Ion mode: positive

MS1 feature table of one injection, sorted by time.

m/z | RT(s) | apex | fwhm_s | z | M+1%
241.979 | 42 | 2.8e3 | 8 | - | -
261.094 | 42 | 5.1e3 | 4 | - | -
255.010 | 42 | 3.7e3 | 8 | - | -
146.974 | 43 | 2.6e3 | 3 | - | -
139.987 | 44 | 5.1e3 | 68 | - | -
281.086 | 44 | 3.2e3 | 5 | - | -
236.070 | 44 | 1.9e4 | 7 | - | -
298.039 | 44 | 6.3e3 | 11 | - | -
112.978 | 44 | 4.3e3 | 11 | - | -
182.985 | 44 | 4.1e3 | 14 | - | -
272.933 | 44 | 3.2e3 | 5 | - | -
216.089 | 44 | 2.8e3 | 3 | - | -
96.961 | 44 | 2.7e3 | 151 | - | -
218.977 | 45 | 4.7e3 | 4 | - | -
257.975 | 45 | 3.7e3 | 5 | - | -
130.015 | 45 | 2.8e3 | 12 | - | -
325.915 | 45 | 2.3e3 | 8 | - | -
307.908 | 45 | 2.9e3 | 12 | - | -
203.034 | 46 | 5.3e3 | 11 | - | -
279.910 | 46 | 2.8e3 | 2 | - | -
229.149 | 46 | 2.7e3 | 2 | - | -
241.983 | 47 | 2.9e3 | 4 | - | -
231.910 | 47 | 2.8e3 | 5 | - | -
206.048 | 47 | 3.5e3 | 5 | - | -
357.076 | 47 | 2.4e3 | 18 | - | -
229.152 | 48 | 2.9e3 | 2 | - | -
364.066 | 48 | 3.1e3 | 6 | - | -
152.056 | 48 | 1.6e4 | 10 | - | -
412.981 | 48 | 4.5e3 | 7 | 1 | 23
185.560 | 48 | 3.0e3 | 15 | - | -
347.038 | 49 | 6.7e3 | 6 | - | -
218.977 | 49 | 4.1e3 | 4 | - | -
397.004 | 49 | 2.7e3 | 6 | - | -
261.094 | 49 | 7.0e3 | 4 | 1 | 15
380.995 | 49 | 5.1e3 | 6 | - | -
180.541 | 49 | 3.9e3 | 5 | - | -
399.002 | 49 | 2.6e3 | 7 | - | -
171.535 | 49 | 1.9e4 | 6 | 2 | 13
203.007 | 49 | 1.6e4 | 4 | - | -
313.051 | 49 | 1.1e4 | 6 | 1 | 20
